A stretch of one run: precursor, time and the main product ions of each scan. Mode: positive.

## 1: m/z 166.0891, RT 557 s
{"mz_values": [103.0557,107.0619,120.0827,124.0889,125.0841],
 "intensity_values": [0.09,0.04,1.00,0.31,0.11]}

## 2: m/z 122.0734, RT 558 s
{"mz_values": [54.0349,68.0507,81.0460,82.0538,95.0618,104.0722,105.0462,105.0715,122.0732],
 "intensity_values": [0.14,0.02,0.35,0.07,0.11,0.02,0.02,0.18,1.00]}

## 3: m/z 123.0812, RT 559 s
{"mz_values": [54.0349,81.0459,82.0538,83.0616,95.0619,96.0697,123.0822],
 "intensity_values": [0.05,0.10,1.00,0.16,0.04,0.06,0.12]}

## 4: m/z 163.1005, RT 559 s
{"mz_values": [54.0350,81.0460,82.0538,95.0617,97.0775,122.0732,123.0810,136.0891,140.0841,163.1003],
 "intensity_values": [0.75,0.63,0.67,0.13,0.08,1.00,0.32,0.16,0.08,0.42]}

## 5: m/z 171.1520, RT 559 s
{"mz_values": [51.0149,55.0554,59.0616,60.0568,72.0456,72.0820,83.0869,86.0726,89.0724,100.1137,111.0933,113.1093,125.0932,154.1362,157.1574,171.1519],
 "intensity_values": [0.05,0.24,0.07,0.12,1.00,0.06,0.22,0.05,0.93,0.26,0.13,0.25,0.06,0.12,0.06,0.82]}

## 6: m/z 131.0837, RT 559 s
{"mz_values": [57.0710,69.9256,74.0976,78.0000,85.0773,86.0978,87.0054,88.0057,88.1134,89.1167,113.9654,115.9657],
 "intensity_values": [0.06,0.05,0.06,0.17,1.00,0.79,0.23,0.34,0.20,0.24,0.12,0.12]}

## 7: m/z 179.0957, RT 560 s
{"mz_values": [56.0142,68.0506,69.0458,83.0616,95.0618,96.0574,97.0409,109.0778,110.0730,111.0934,120.0576,124.0891,136.0890,137.0843,137.1089,138.1046,162.1051,179.0958],
 "intensity_values": [0.06,0.20,0.05,0.05,0.45,0.05,0.07,0.05,0.10,0.05,0.05,0.06,0.08,1.00,0.04,0.08,0.07,0.17]}

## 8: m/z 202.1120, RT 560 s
{"mz_values": [54.0349,66.0349,68.0505,78.0346,79.0302,93.0463,95.0617,119.0619,120.0576,121.0653,134.0739,161.0847,175.1004,179.0951,202.1119],
 "intensity_values": [0.04,0.04,0.07,0.04,0.15,0.18,0.05,0.07,0.38,0.12,0.07,1.00,0.05,0.06,0.30]}

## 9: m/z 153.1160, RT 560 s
{"mz_values": [59.0614,68.0506,69.0459,70.0663,71.0615,85.0774,95.0619,109.0777,110.0730,111.0811,111.0933,112.0887,126.1046,136.0890,153.1158],
 "intensity_values": [0.06,0.09,0.07,0.30,0.14,0.19,0.26,0.07,0.36,0.18,0.26,1.00,0.06,0.25,0.52]}

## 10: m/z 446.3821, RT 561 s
{"mz_values": [67.0552,69.0710,83.0869,109.1026,121.0666,136.0906,137.0982,164.0857,165.0937,166.0966,205.1261,428.3717],
 "intensity_values": [0.05,0.06,0.04,0.04,0.13,0.17,0.17,0.31,1.00,0.06,0.09,0.63]}

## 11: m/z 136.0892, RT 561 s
{"mz_values": [54.0349,68.0506,80.0505,81.0461,83.0617,91.0556,93.0463,94.0415,94.0668,95.0619,96.0570,96.0699,109.0778,110.0733,118.0670,119.0371,119.0627,136.0890],
 "intensity_values": [0.10,0.30,0.03,0.05,0.06,0.25,0.06,0.03,0.05,0.72,0.11,0.33,0.64,0.04,0.10,0.15,0.04,1.00]}

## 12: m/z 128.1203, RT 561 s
{"mz_values": [59.0615,70.0663,85.0773,111.0934,128.1201],
 "intensity_values": [0.10,0.80,0.32,1.00,0.10]}

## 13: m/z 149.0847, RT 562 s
{"mz_values": [67.0302,107.0620,108.0581,108.0700,122.0732,149.0844],
 "intensity_values": [1.00,0.05,0.06,0.14,0.15,0.15]}

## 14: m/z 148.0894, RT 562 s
{"mz_values": [66.0349,67.0301,80.0506,91.0558,105.0716,107.0620,108.0699,121.0779,125.0729,148.0891],
 "intensity_values": [0.33,0.18,0.09,0.04,0.61,0.94,0.06,0.07,0.04,1.00]}

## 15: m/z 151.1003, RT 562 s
{"mz_values": [68.0504,69.0458,83.0616,93.0461,109.0779,110.0730,111.0808,124.0890,134.0733,151.1001],
 "intensity_values": [0.06,0.12,0.09,0.06,0.06,0.47,1.00,0.12,0.09,0.44]}

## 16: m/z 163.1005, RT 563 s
{"mz_values": [54.0349,81.0460,82.0538,95.0618,97.0777,122.0732,123.0810,136.0891,140.0839,163.1003],
 "intensity_values": [0.72,0.65,0.61,0.12,0.07,1.00,0.32,0.15,0.06,0.44]}

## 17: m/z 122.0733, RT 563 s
{"mz_values": [54.0350,56.0505,68.0506,79.0554,80.0508,81.0460,82.0494,82.0536,95.0618,103.0560,104.0723,105.0467,105.0716,122.0733],
 "intensity_values": [0.14,0.03,0.03,0.01,0.02,0.31,0.02,0.06,0.10,0.02,0.04,0.02,0.28,1.00]}

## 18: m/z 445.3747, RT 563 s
{"mz_values": [55.0553,57.0709,69.0710,71.0865,81.0711,83.0868,95.0868,97.1029,107.0866,137.0977,149.0986,163.1142,165.0936,169.8326,175.1146,177.0928,191.1084,195.1951,203.1104,205.1247,408.0112,427.3613],
 "intensity_values": [0.12,0.10,0.39,0.06,0.15,0.12,0.08,0.05,0.04,0.08,0.12,0.07,1.00,0.04,0.05,0.05,0.06,0.04,0.08,0.09,0.05,0.06]}

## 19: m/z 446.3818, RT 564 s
{"mz_values": [69.0711,81.0708,109.1030,121.0666,136.0903,137.0985,164.0859,165.0937,166.0970,205.1260,428.3710,446.3808],
 "intensity_values": [0.06,0.04,0.04,0.10,0.18,0.15,0.29,1.00,0.06,0.07,0.71,0.05]}

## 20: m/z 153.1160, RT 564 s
{"mz_values": [54.0350,68.0506,69.0458,70.0663,71.0615,72.0820,85.0773,95.0618,109.0779,110.0730,111.0809,111.0933,112.0887,126.1044,136.0890,153.1158],
 "intensity_values": [0.05,0.08,0.08,0.32,0.17,0.04,0.22,0.29,0.05,0.40,0.18,0.28,1.00,0.04,0.29,0.54]}

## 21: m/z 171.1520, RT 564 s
{"mz_values": [50.9228,54.0410,55.0553,60.0568,72.0455,72.0817,83.0871,89.0723,100.1135,110.0731,111.0935,113.1090,125.0926,154.1368,171.1515],
 "intensity_values": [0.05,0.04,0.22,0.05,1.00,0.06,0.27,0.84,0.21,0.08,0.14,0.18,0.06,0.10,0.66]}

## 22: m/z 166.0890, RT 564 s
{"mz_values": [103.0557,120.0827,124.0889,125.0843],
 "intensity_values": [0.08,1.00,0.25,0.11]}

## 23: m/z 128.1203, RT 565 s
{"mz_values": [59.0615,70.0663,85.0773,111.0934,128.1202],
 "intensity_values": [0.08,0.72,0.30,1.00,0.08]}

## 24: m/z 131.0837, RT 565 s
{"mz_values": [56.0505,58.0543,58.0743,60.0453,62.9297,72.0817,74.0975,77.9998,85.0773,86.0977,87.0055,88.0057,88.1133,89.1168,97.0111,113.9656,115.9663],
 "intensity_values": [0.05,0.04,0.06,0.04,0.04,0.08,0.07,0.05,1.00,0.52,0.10,0.30,0.12,0.19,0.06,0.08,0.11]}

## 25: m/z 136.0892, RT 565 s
{"mz_values": [54.0349,68.0507,81.0462,83.0616,91.0556,93.0460,94.0412,95.0619,96.0570,96.0697,109.0778,110.0731,118.0671,119.0372,119.0616,136.0891],
 "intensity_values": [0.08,0.18,0.03,0.06,0.20,0.03,0.04,0.52,0.07,0.24,0.54,0.05,0.08,0.10,0.03,1.00]}

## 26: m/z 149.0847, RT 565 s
{"mz_values": [67.0303,107.0621,108.0573,108.0703,109.0778,122.0732,149.0844],
 "intensity_values": [1.00,0.05,0.05,0.15,0.04,0.14,0.17]}

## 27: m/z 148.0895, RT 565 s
{"mz_values": [66.0350,67.0303,79.0553,80.0506,105.0716,107.0621,108.0698,121.0781,123.9663,148.0893],
 "intensity_values": [0.37,0.30,0.04,0.07,0.67,0.84,0.06,0.05,0.04,1.00]}

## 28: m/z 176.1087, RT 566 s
{"mz_values": [53.0270,59.9456,67.0427,68.0506,75.0100,82.0539,83.0614,93.0464,94.0414,94.0541,95.0619,97.0777,102.8802,108.0702,120.0576,134.0734,135.0698,135.0812,136.0765,149.0842,161.0845,176.1084],
 "intensity_values": [0.09,0.05,0.07,0.08,0.05,0.71,0.09,0.12,0.11,0.53,0.32,0.22,0.05,0.16,0.15,0.70,0.13,1.00,0.07,0.08,0.10,0.67]}

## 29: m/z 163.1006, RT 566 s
{"mz_values": [54.0349,81.0459,82.0538,95.0618,97.0777,121.0781,122.0732,123.0810,136.0890,140.0843,163.1003],
 "intensity_values": [0.83,0.67,0.69,0.14,0.08,0.04,1.00,0.33,0.17,0.06,0.43]}

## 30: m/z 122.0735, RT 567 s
{"mz_values": [54.0350,56.0505,68.0507,81.0460,82.0537,95.0619,105.0465,105.0715,122.0732],
 "intensity_values": [0.16,0.02,0.02,0.36,0.07,0.11,0.03,0.19,1.00]}

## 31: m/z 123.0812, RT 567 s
{"mz_values": [54.0349,81.0460,82.0538,83.0616,95.0619,96.0698,123.0819],
 "intensity_values": [0.06,0.13,1.00,0.17,0.07,0.09,0.15]}

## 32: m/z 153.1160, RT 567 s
{"mz_values": [59.0615,68.0507,69.0459,70.0662,71.0615,83.0616,85.0774,95.0618,109.0781,110.0731,111.0812,111.0933,112.0887,126.1045,136.0891,153.1159],
 "intensity_values": [0.04,0.12,0.07,0.34,0.15,0.05,0.20,0.28,0.08,0.42,0.20,0.25,1.00,0.06,0.26,0.47]}

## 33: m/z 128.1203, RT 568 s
{"mz_values": [59.0615,70.0663,85.0773,111.0934,128.1203],
 "intensity_values": [0.10,0.63,0.29,1.00,0.08]}

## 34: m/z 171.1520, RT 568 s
{"mz_values": [55.0554,72.0455,83.0868,89.0723,94.0359,100.1138,111.0935,113.1090,149.1586,154.1353,171.1521],
 "intensity_values": [0.19,1.00,0.26,0.75,0.04,0.23,0.07,0.17,0.05,0.05,0.55]}

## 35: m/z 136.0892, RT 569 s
{"mz_values": [54.0350,55.0301,68.0506,81.0458,82.0662,91.0557,95.0619,96.0573,96.0698,97.0648,107.0619,109.0779,110.0731,118.0665,119.0371,119.0623,136.0890],
 "intensity_values": [0.09,0.04,0.20,0.03,0.02,0.17,0.60,0.05,0.24,0.02,0.03,0.58,0.04,0.10,0.11,0.05,1.00]}

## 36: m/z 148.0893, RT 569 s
{"mz_values": [66.0350,67.0302,80.0506,105.0715,107.0620,108.0701,121.0778,125.0730,148.0892],
 "intensity_values": [0.42,0.28,0.09,0.61,0.97,0.10,0.07,0.05,1.00]}

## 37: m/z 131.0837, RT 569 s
{"mz_values": [69.0710,72.0818,73.0854,77.9999,85.0773,86.0977,87.0054,88.0056,88.0767,88.1132,89.1114,89.1170,113.9649,115.9660],
 "intensity_values": [0.05,0.06,0.05,0.07,1.00,0.61,0.15,0.33,0.06,0.15,0.06,0.17,0.05,0.06]}

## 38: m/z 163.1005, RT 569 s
{"mz_values": [54.0350,81.0460,82.0538,95.0619,97.0775,122.0732,123.0810,136.0890,140.0834,163.1003],
 "intensity_values": [0.87,0.77,0.77,0.17,0.08,1.00,0.37,0.17,0.06,0.47]}

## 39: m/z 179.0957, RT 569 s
{"mz_values": [56.0143,56.0506,68.0507,69.0458,81.0457,83.0614,94.0670,95.0618,96.0572,97.0410,97.0773,110.0729,111.0936,120.0574,122.0728,124.0890,136.0889,137.0843,138.0686,138.1048,162.1050,179.0959],
 "intensity_values": [0.07,0.04,0.11,0.06,0.07,0.05,0.04,0.42,0.08,0.07,0.11,0.12,0.06,0.10,0.07,0.06,0.09,1.00,0.05,0.12,0.12,0.17]}

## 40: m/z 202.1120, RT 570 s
{"mz_values": [66.0349,68.0507,71.0615,79.0303,93.0459,119.0629,120.0576,121.0653,134.0734,161.0847,179.0951,202.1120],
 "intensity_values": [0.05,0.05,0.05,0.10,0.13,0.04,0.24,0.08,0.07,1.00,0.06,0.26]}

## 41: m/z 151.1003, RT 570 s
{"mz_values": [68.0507,69.0458,83.0617,93.0460,96.0570,109.0778,110.0730,111.0809,124.0888,134.0733,151.1000],
 "intensity_values": [0.06,0.15,0.07,0.06,0.05,0.07,0.50,1.00,0.14,0.08,0.55]}

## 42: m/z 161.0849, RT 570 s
{"mz_values": [67.0303,68.0505,79.0302,93.0462,104.8747,107.0618,120.0576,121.0653,134.0735,161.0846],
 "intensity_values": [0.08,0.12,0.29,0.33,0.07,0.12,1.00,0.79,0.20,0.73]}

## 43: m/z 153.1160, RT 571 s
{"mz_values": [54.0349,68.0507,69.0457,70.0662,71.0615,83.0617,85.0773,95.0619,109.0776,110.0730,111.0812,111.0933,112.0887,136.0891,153.1158],
 "intensity_values": [0.05,0.10,0.06,0.31,0.14,0.04,0.19,0.27,0.05,0.36,0.19,0.30,1.00,0.23,0.45]}

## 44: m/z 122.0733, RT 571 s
{"mz_values": [54.0350,68.0505,81.0460,82.0538,95.0619,105.0464,105.0715,122.0732],
 "intensity_values": [0.16,0.02,0.36,0.08,0.11,0.03,0.13,1.00]}

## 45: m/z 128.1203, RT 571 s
{"mz_values": [59.0615,70.0662,85.0773,111.0934,128.1202],
 "intensity_values": [0.09,0.68,0.31,1.00,0.11]}

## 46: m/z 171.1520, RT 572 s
{"mz_values": [50.9532,55.0553,59.0614,60.0567,70.0662,72.0456,83.0868,89.0723,89.9141,100.1136,111.0934,113.1091,154.1366,171.1518],
 "intensity_values": [0.05,0.21,0.06,0.09,0.08,0.99,0.23,1.00,0.05,0.29,0.10,0.20,0.12,0.70]}

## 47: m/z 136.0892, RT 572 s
{"mz_values": [54.0349,55.0303,66.0350,68.0506,69.0459,79.0302,83.0616,91.0556,95.0619,96.0571,96.0699,101.8943,109.0778,118.0671,119.0367,119.0624,136.0890],
 "intensity_values": [0.08,0.05,0.03,0.24,0.04,0.03,0.08,0.25,0.68,0.08,0.32,0.03,0.73,0.07,0.07,0.06,1.00]}

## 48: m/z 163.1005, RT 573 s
{"mz_values": [54.0350,81.0460,82.0538,95.0620,97.0774,122.0732,123.0810,136.0889,140.0843,163.1003],
 "intensity_values": [0.81,0.67,0.67,0.17,0.08,1.00,0.30,0.12,0.08,0.45]}

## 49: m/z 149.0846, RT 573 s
{"mz_values": [67.0302,108.0582,108.0701,122.0731,149.0845],
 "intensity_values": [1.00,0.05,0.13,0.11,0.12]}

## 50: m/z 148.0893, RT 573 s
{"mz_values": [66.0350,67.0302,80.0507,105.0716,107.0621,108.0699,121.0781,123.9664,148.0892],
 "intensity_values": [0.44,0.30,0.07,0.62,0.91,0.07,0.05,0.05,1.00]}

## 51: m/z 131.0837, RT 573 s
{"mz_values": [57.0709,72.0820,77.9997,85.0774,86.0978,87.0051,88.0056,88.1133,89.1168,97.0109,115.9662],
 "intensity_values": [0.05,0.08,0.04,1.00,0.60,0.05,0.19,0.17,0.16,0.07,0.06]}

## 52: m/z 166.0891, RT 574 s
{"mz_values": [103.0559,120.0827,124.0890,125.0841],
 "intensity_values": [0.07,1.00,0.23,0.13]}

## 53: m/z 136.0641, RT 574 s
{"mz_values": [54.0349,68.0506,82.0661,91.0556,94.0417,95.0619,96.0697,109.0778,118.0670,119.0371,119.0620,136.0639],
 "intensity_values": [0.07,0.16,0.02,0.17,0.02,0.43,0.17,0.35,0.07,0.05,0.03,1.00]}

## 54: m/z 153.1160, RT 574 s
{"mz_values": [59.0615,68.0507,69.0459,70.0662,71.0615,85.0773,95.0618,109.0780,110.0730,111.0810,111.0935,112.0887,126.1045,136.0892,153.1156],
 "intensity_values": [0.05,0.15,0.10,0.35,0.16,0.15,0.28,0.12,0.43,0.23,0.28,1.00,0.07,0.30,0.52]}

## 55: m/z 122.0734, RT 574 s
{"mz_values": [54.0350,56.0506,68.0506,81.0460,82.0496,82.0538,95.0620,104.0720,105.0465,105.0716,122.0732],
 "intensity_values": [0.17,0.03,0.03,0.38,0.02,0.07,0.10,0.02,0.02,0.29,1.00]}

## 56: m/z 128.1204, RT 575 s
{"mz_values": [59.0615,70.0662,85.0773,111.0934,128.1201],
 "intensity_values": [0.11,0.67,0.30,1.00,0.09]}

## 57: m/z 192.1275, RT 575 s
{"mz_values": [68.0506,81.0459,82.0662,91.0556,103.0556,105.0715,109.0781,110.0731,111.0809,112.0886,118.0669,120.0826,122.0732,129.0717,134.0735,141.8577,146.0986,149.0846,150.1048,151.1001,175.1003,192.1270],
 "intensity_values": [0.11,0.05,0.06,0.07,0.14,0.14,0.09,0.26,0.14,0.10,0.13,0.41,0.05,0.06,0.08,0.05,1.00,0.09,0.12,0.16,0.10,0.25]}

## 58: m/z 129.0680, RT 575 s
{"mz_values": [58.0661,59.0615,60.0455,70.0663,71.0501,71.0696,72.0819,83.0616,85.0774,86.0805,86.0977,87.0930,88.0770,88.1135,101.0727,111.0934,112.0773,112.0968,129.0678],
 "intensity_values": [0.04,1.00,0.67,0.40,0.09,0.21,0.04,0.33,0.06,0.10,0.05,0.10,0.17,0.04,0.04,0.10,0.10,0.52,0.04]}

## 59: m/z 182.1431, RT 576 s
{"mz_values": [56.9434,72.9382,97.9703,113.9655,131.9762,141.9609,159.9715],
 "intensity_values": [0.21,0.15,0.21,1.00,0.08,0.17,0.09]}

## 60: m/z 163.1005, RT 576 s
{"mz_values": [54.0349,81.0459,82.0538,95.0618,97.0776,122.0732,123.0810,136.0890,140.0842,163.1004],
 "intensity_values": [0.94,0.69,0.72,0.14,0.07,1.00,0.36,0.18,0.05,0.45]}

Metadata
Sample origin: Mus musculus
MS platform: Q Exactive
Dataset: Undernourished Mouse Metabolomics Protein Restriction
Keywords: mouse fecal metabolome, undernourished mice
